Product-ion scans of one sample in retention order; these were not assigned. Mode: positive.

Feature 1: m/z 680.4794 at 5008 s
242.204	65
345.303	81
364.367	76
388.028	56
401.959	100
411.114	66
413.307	53
441.359	55
478.301	88
493.269	63
496.563	59
539.447	73
540.392	167
541.278	143
544.241	118
551.634	63
552.517	60
560.304	59
563.747	88
568.482	146
573.974	80
579.437	90
580.125	52
586.617	53
591.795	70
595.280	380
597.959	205
620.396	277
621.528	66
624.483	383
635.731	59
644.378	63
653.626	82
662.503	999
663.531	274
665.319	109

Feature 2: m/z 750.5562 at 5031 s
184.044	134
311.189	105
361.308	158
364.179	549
365.296	391
366.327	112
390.361	583
430.520	79
457.561	70
477.437	74
522.361	78
549.560	73
562.280	75
590.062	62
607.531	92
609.647	778
611.588	61
615.669	97
617.565	83
627.553	114
652.657	331
661.620	66
663.574	133
665.300	397
667.271	69
687.551	74
689.516	109
690.590	145
691.996	115
693.713	70
700.594	59
705.951	120
707.581	999
732.340	657
733.541	217
734.390	62

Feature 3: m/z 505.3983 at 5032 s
191.120	59
209.099	70
269.247	117
271.197	60
282.999	68
284.097	61
293.068	66
297.178	88
313.341	61
343.225	111
357.187	76
372.229	56
373.147	69
405.482	74
417.297	285
417.933	55
420.116	215
422.244	61
423.184	104
429.253	105
431.176	181
431.834	86
444.356	80
445.312	389
446.490	126
447.317	306
451.203	60
459.454	68
461.303	117
463.434	80
469.463	199
475.444	84
478.353	135
487.504	999
488.313	390
496.669	122

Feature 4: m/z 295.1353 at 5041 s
109.076	27
119.098	29
123.096	73
137.077	45
149.106	39
151.161	39
159.103	29
165.202	25
177.180	32
179.094	54
181.033	39
193.131	38
195.177	22
197.169	27
207.100	73
210.094	29
217.189	23
219.036	31
221.130	43
223.184	23
225.089	23
233.079	23
235.099	151
236.054	42
237.092	145
238.226	46
239.170	23
248.188	44
249.230	106
253.172	74
259.281	139
260.269	27
263.319	34
267.254	52
277.173	999
278.216	190

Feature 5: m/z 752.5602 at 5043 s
328.181	39
361.194	335
364.334	584
389.365	275
391.368	55
392.337	999
414.366	35
458.252	35
466.395	56
519.500	32
564.533	46
570.275	39
589.922	41
610.697	38
611.659	96
617.916	42
619.559	33
635.451	41
646.168	47
653.598	101
654.691	90
667.135	93
667.855	66
669.458	34
691.828	162
692.582	88
693.684	49
694.566	119
695.371	40
708.515	150
709.634	425
717.150	82
733.786	175
734.661	541
735.689	112
743.629	68

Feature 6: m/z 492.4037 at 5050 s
209.169	20
255.162	26
270.241	104
282.148	22
286.263	24
289.160	41
325.205	23
339.683	28
352.299	43
360.314	36
369.348	26
386.370	20
387.172	36
393.446	21
398.488	33
404.366	87
405.138	35
407.274	100
411.396	21
418.420	40
422.301	27
429.446	24
432.211	102
434.398	67
436.103	27
447.322	999
450.859	47
456.429	27
464.361	43
470.498	26
474.457	296
475.528	135
483.901	34

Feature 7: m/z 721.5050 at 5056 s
184.040	313
281.202	348
437.367	330
445.261	172
447.445	397
449.302	185
457.102	189
474.281	217
477.533	304
491.532	252
531.699	213
533.480	454
557.273	213
561.586	238
578.790	339
595.577	181
597.592	208
607.779	300
614.918	228
623.617	731
631.602	216
633.589	242
636.150	360
647.593	410
658.816	235
660.774	274
661.655	999
663.029	307
663.667	466
677.664	191
678.836	205
698.465	171
700.148	311
703.051	844
703.817	719
704.645	211

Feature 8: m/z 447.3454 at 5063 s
141.082	824
149.036	26
289.244	999
303.164	20
307.205	255
311.320	25
317.256	25
323.136	22
341.168	27
342.408	22
349.233	22
359.229	23
362.107	35
387.254	34
388.742	27
389.359	50
399.244	29
419.042	44
429.471	214
430.450	65
431.266	25

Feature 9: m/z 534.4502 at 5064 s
181.066	63
197.016	81
211.112	56
239.204	70
285.019	70
307.273	77
312.263	71
321.267	60
371.311	90
377.348	62
384.329	56
388.244	101
391.072	167
400.195	67
403.371	72
416.295	56
418.400	84
421.309	67
445.226	55
447.478	214
449.158	522
452.407	199
453.165	72
461.234	84
474.230	520
475.310	154
476.330	235
477.152	59
489.361	88
490.832	114
492.089	62
498.276	66
499.383	189
502.216	83
516.471	999
517.393	625

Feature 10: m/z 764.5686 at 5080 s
184.041	35
185.166	20
579.688	35
623.598	999
704.190	22
706.800	45
746.147	22
746.803	40
747.758	39

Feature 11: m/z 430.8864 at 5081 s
208.888	105
210.936	44
311.285	63
318.912	480
320.888	999
412.310	27
413.286	32

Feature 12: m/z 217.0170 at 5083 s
111.121	172
119.089	104
125.030	158
147.147	94
155.156	400
157.111	999
173.058	309
175.034	53
199.110	652

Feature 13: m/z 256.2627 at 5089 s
102.111	65
109.977	55
135.964	53
137.118	39
157.952	72
163.202	31
169.099	82
170.077	36
171.177	61
172.188	96
174.147	215
179.152	49
183.124	45
188.052	146
195.121	21
196.120	303
197.169	43
198.173	64
199.040	78
200.113	49
212.152	32
213.186	124
214.094	154
219.240	35
220.191	116
221.055	110
226.234	52
228.120	79
238.208	999
239.203	569

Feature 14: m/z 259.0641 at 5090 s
123.131	67
125.162	74
133.164	62
142.993	39
156.950	369
173.117	80
175.080	54
185.129	325
199.093	100
213.170	359
214.928	150
216.268	153
217.212	999
228.981	68
231.268	302
240.226	218
241.176	792
242.220	198

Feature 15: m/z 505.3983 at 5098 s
137.092	53
174.117	46
191.059	49
203.159	44
211.073	91
264.169	40
275.187	47
283.234	96
297.209	51
311.241	81
319.351	54
325.358	39
341.069	39
343.188	43
351.432	48
359.201	86
363.042	40
365.389	51
411.318	66
417.312	227
419.013	58
420.253	107
423.175	101
431.306	76
433.447	115
444.242	47
445.281	322
446.081	66
447.273	154
459.351	90
460.899	104
469.432	70
478.298	173
487.482	999
488.348	127
496.917	144

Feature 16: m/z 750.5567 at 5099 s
255.245	111
361.330	232
364.289	436
365.322	193
366.289	125
386.309	121
387.276	165
390.304	937
399.316	126
409.296	105
538.142	114
558.312	117
580.451	146
607.872	77
609.751	923
619.627	76
628.748	98
646.310	81
651.598	258
652.646	531
662.413	132
665.058	393
676.514	247
687.422	99
689.693	202
690.569	504
692.174	291
692.988	82
705.592	235
707.642	999
714.396	179
723.842	90
727.712	98
731.844	594
732.732	754
733.740	85

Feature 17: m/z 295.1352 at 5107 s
125.087	28
137.110	59
139.150	48
141.077	38
149.103	22
163.134	21
167.065	25
177.140	39
179.145	94
181.100	54
183.196	23
185.206	54
191.053	29
206.029	23
207.145	141
219.162	53
221.176	55
232.148	37
235.077	183
236.255	29
237.105	155
239.158	59
249.245	106
251.190	26
253.250	74
259.153	96
260.302	35
277.213	999
278.150	145

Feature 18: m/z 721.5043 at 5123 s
183.928	244
283.340	116
321.004	122
447.212	182
461.285	192
491.377	222
521.556	226
527.257	209
555.369	130
560.464	145
561.535	115
578.571	147
581.571	117
587.808	158
589.510	173
591.450	151
595.629	118
601.595	206
605.517	351
615.217	139
622.444	216
623.641	537
628.204	132
631.336	248
636.119	488
637.000	151
639.462	206
647.318	478
658.907	210
660.778	695
661.630	669
663.646	257
665.571	142
685.219	146
703.026	433
703.721	999

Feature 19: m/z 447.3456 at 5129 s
141.078	621
149.038	63
273.212	25
287.358	29
289.148	999
289.990	24
307.210	166
315.057	29
367.279	22
389.190	81
403.363	26
405.249	25
420.269	27
429.412	133
430.475	24
439.037	39

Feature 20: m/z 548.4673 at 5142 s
90.960	35
96.868	39
110.060	69
133.085	54
252.267	81
264.268	999
282.278	150
305.138	94
306.140	72
341.303	111

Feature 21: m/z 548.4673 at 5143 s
264.263	438
264.982	54
305.104	100
341.345	98
363.315	49
371.293	57
375.394	48
385.087	46
413.470	40
418.347	109
434.293	64
436.477	75
461.403	67
463.199	201
464.085	57
466.133	47
471.354	87
474.794	53
475.458	381
485.138	64
488.310	260
489.214	120
490.237	80
491.302	47
502.459	44
504.467	122
505.441	97
511.326	50
512.440	90
513.322	47
518.596	101
520.347	78
530.437	999
531.370	560
532.059	120
539.934	286

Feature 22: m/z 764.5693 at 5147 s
183.999	45
579.689	25
623.571	999
679.440	51
704.692	33
705.963	33
706.983	33
746.648	51
747.567	41

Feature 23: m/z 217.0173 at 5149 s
71.991	47
105.068	74
114.065	64
115.000	37
121.067	47
129.049	169
133.142	113
135.003	63
137.132	56
147.169	56
155.098	676
157.093	999
157.957	49
159.081	76
161.081	75
163.192	52
171.054	86
173.100	651
175.037	240
176.088	92
181.955	63
189.198	154
199.034	678

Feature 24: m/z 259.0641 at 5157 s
127.109	115
141.171	137
154.966	67
156.993	400
159.116	113
163.183	169
171.079	101
177.015	208
179.147	250
184.942	257
189.036	243
199.143	618
203.059	58
213.119	999
216.022	65
217.159	954
221.058	191
227.265	248
230.166	402
232.019	77
240.282	355
241.161	759
242.180	134
244.168	120

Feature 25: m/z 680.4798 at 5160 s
201.150	59
320.189	186
325.324	250
336.121	72
367.333	81
369.341	60
376.038	70
388.356	84
467.514	62
485.767	161
516.269	79
518.609	66
526.512	106
534.495	75
545.501	140
562.638	149
566.685	66
567.473	60
574.071	187
592.876	215
595.224	360
598.366	86
601.624	67
619.973	354
620.596	176
622.022	68
622.994	82
624.425	532
639.274	78
644.292	81
645.344	130
654.688	79
658.058	74
661.911	203
662.537	999
663.563	467

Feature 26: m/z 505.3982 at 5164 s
225.188	48
237.150	47
269.226	87
345.154	71
347.351	58
373.310	49
379.369	67
391.439	83
403.220	63
405.262	69
411.496	50
417.331	248
419.341	97
420.295	122
421.113	74
423.311	94
429.470	86
430.336	51
431.338	97
433.394	76
441.859	58
443.428	62
445.347	485
446.721	78
447.334	103
449.465	102
459.488	91
462.430	71
469.189	72
471.420	52
477.859	63
478.504	74
487.433	999
488.319	188
496.421	186
497.046	54

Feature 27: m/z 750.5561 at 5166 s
364.341	302
365.291	343
366.334	243
386.340	123
387.217	202
390.363	999
412.223	238
441.505	107
489.766	94
527.278	108
529.142	90
535.525	110
556.164	128
601.944	107
605.238	143
609.560	619
610.184	147
620.545	109
646.518	124
647.659	100
651.684	288
652.665	378
661.555	170
663.525	157
664.321	138
665.323	163
668.074	102
687.379	107
689.797	132
690.620	359
692.559	187
705.725	292
707.618	815
715.071	116
732.584	819
733.588	347

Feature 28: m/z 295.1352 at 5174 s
135.170	22
153.170	31
155.168	26
157.110	71
159.189	23
161.141	35
169.077	36
171.166	21
179.130	42
189.170	21
190.020	21
191.167	27
193.210	30
195.088	43
199.156	22
205.092	56
207.127	221
211.098	39
213.118	34
221.078	107
231.210	49
233.220	64
234.214	28
235.088	210
237.131	159
241.269	49
245.256	21
249.186	227
249.912	30
253.089	55
259.197	88
260.126	27
263.253	77
277.146	999
278.236	101

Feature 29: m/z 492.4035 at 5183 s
221.185	33
264.277	22
270.215	127
277.192	22
289.201	33
325.145	42
357.279	36
374.278	21
378.215	44
379.338	37
386.334	28
402.802	35
404.353	54
407.327	54
410.214	81
416.474	27
430.444	54
431.417	40
432.350	159
433.409	39
434.299	52
446.285	30
447.376	999
448.286	26
455.935	57
456.890	41
464.234	36
469.788	21
474.283	299
475.425	190
476.108	31
483.917	31

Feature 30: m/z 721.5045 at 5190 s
187.158	114
350.231	143
357.202	178
455.253	196
459.215	204
471.309	110
479.339	94
489.873	190
495.551	99
501.574	178
521.128	114
522.426	118
530.358	109
533.456	121
563.340	200
576.462	134
579.222	221
580.909	148
603.423	103
615.316	141
623.595	251
633.531	180
636.225	336
636.909	101
639.149	293
660.039	260
661.392	999
662.400	139
663.456	182
665.655	166
677.448	365
685.564	187
689.735	104
702.490	147
703.672	838
704.659	143

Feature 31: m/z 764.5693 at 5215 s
183.970	60
579.657	28
623.594	999
624.590	20
665.833	24
666.624	25
682.174	22
705.949	30
706.937	38
721.545	21
746.619	51
747.615	55

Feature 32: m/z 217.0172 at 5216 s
109.128	72
123.094	95
130.162	33
143.167	137
155.081	82
157.158	999
157.902	99
170.032	41
173.025	525
175.114	111
176.038	49
183.165	112
189.207	47
198.114	104
199.110	669
200.131	225

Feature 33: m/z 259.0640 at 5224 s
99.094	45
108.992	71
125.838	121
127.138	50
135.093	117
139.103	100
146.009	155
152.920	81
156.945	488
172.933	53
185.162	37
186.129	85
197.183	127
199.121	380
201.118	314
212.097	145
213.033	88
215.192	37
216.962	999
222.224	105
223.134	117
230.149	33
240.262	182
241.192	673
241.882	92
244.116	70

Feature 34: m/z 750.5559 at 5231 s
211.241	81
364.415	586
365.346	247
366.319	212
371.191	95
385.378	109
386.430	246
390.379	999
406.353	78
452.363	114
499.125	79
510.358	94
511.422	92
564.584	101
578.472	105
584.439	93
609.613	942
618.417	134
620.604	78
625.396	77
644.303	95
651.648	131
652.779	221
665.266	261
667.443	87
668.372	102
687.404	175
690.383	80
691.246	86
692.088	143
692.941	100
703.824	114
706.736	93
707.704	767
732.694	831
741.683	88

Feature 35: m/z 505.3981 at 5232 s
197.050	49
209.105	61
239.203	72
283.217	98
285.310	58
311.291	158
321.351	49
329.247	72
333.232	65
372.294	48
373.323	56
377.311	51
387.436	133
403.337	76
417.382	219
419.790	94
420.968	134
423.166	134
425.136	54
427.401	80
431.300	93
443.362	72
445.327	397
446.290	201
447.393	263
459.469	99
461.354	133
462.140	86
463.207	76
469.372	95
470.264	197
471.290	104
478.437	120
487.410	999
488.429	324
497.026	158

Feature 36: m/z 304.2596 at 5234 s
91.054	333
106.904	212
108.904	181
140.136	112
166.959	112
193.012	316
202.972	416
204.972	204
206.236	126
212.237	367
216.989	947
218.990	185
244.942	487
281.895	90
293.823	100
304.263	999

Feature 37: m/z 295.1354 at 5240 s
123.112	98
125.024	35
127.040	30
137.079	83
149.119	29
159.113	45
161.093	70
177.070	59
179.141	27
180.913	90
193.152	106
195.195	55
197.183	43
207.215	70
219.147	52
221.158	97
223.204	35
233.231	64
235.180	233
237.048	239
238.264	27
239.026	26
249.109	133
252.016	40
253.168	96
259.208	56
267.278	53
277.160	999
278.217	158

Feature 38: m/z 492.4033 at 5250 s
218.082	24
235.254	22
270.164	128
320.197	32
325.116	31
330.199	23
349.253	27
351.240	26
354.237	21
359.353	30
362.271	42
363.297	31
375.913	35
389.809	27
392.344	29
395.285	36
403.367	40
406.670	84
407.294	46
411.132	37
417.238	34
418.355	27
432.375	251
447.393	999
448.195	25
450.321	81
451.273	29
456.288	51
474.312	319
475.385	169

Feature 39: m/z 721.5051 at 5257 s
184.018	250
251.059	177
265.105	113
325.288	98
403.303	198
420.340	102
437.211	166
455.329	149
457.186	151
464.259	139
483.546	111
493.462	129
501.352	105
505.401	127
535.243	125
553.437	150
578.459	288
579.654	114
580.902	194
588.619	97
591.530	327
623.645	863
626.449	153
633.439	285
635.680	441
636.423	144
638.933	179
647.634	232
660.976	529
661.593	646
663.484	424
677.684	146
685.496	168
686.590	159
703.351	999
704.493	263

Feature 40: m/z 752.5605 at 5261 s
361.262	164
364.320	284
389.376	117
392.368	999
414.224	85
437.333	38
438.354	49
466.882	53
477.373	36
505.306	41
507.239	40
526.392	51
628.852	98
634.392	52
637.370	52
651.586	41
653.649	101
654.586	92
664.625	45
667.183	217
670.316	42
689.222	36
691.424	96
692.362	153
693.589	163
694.469	85
708.735	96
709.683	317
716.122	51
716.741	64
720.449	90
726.238	108
730.906	52
733.414	51
734.681	459
735.692	252

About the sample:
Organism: Mus musculus
Mass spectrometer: LTQ Orbitrap Velos
Study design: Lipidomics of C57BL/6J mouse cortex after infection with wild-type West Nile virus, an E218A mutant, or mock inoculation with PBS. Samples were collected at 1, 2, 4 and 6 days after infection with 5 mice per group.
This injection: extract: MPLEx chloroform/methanol, lipid phase; material: brain cortex; time: 2 days; method: LC-MS/MS lipidomics, positive mode, C18 150 mm; strain: C57BL/6J; treatment: mock (PBS)
Project: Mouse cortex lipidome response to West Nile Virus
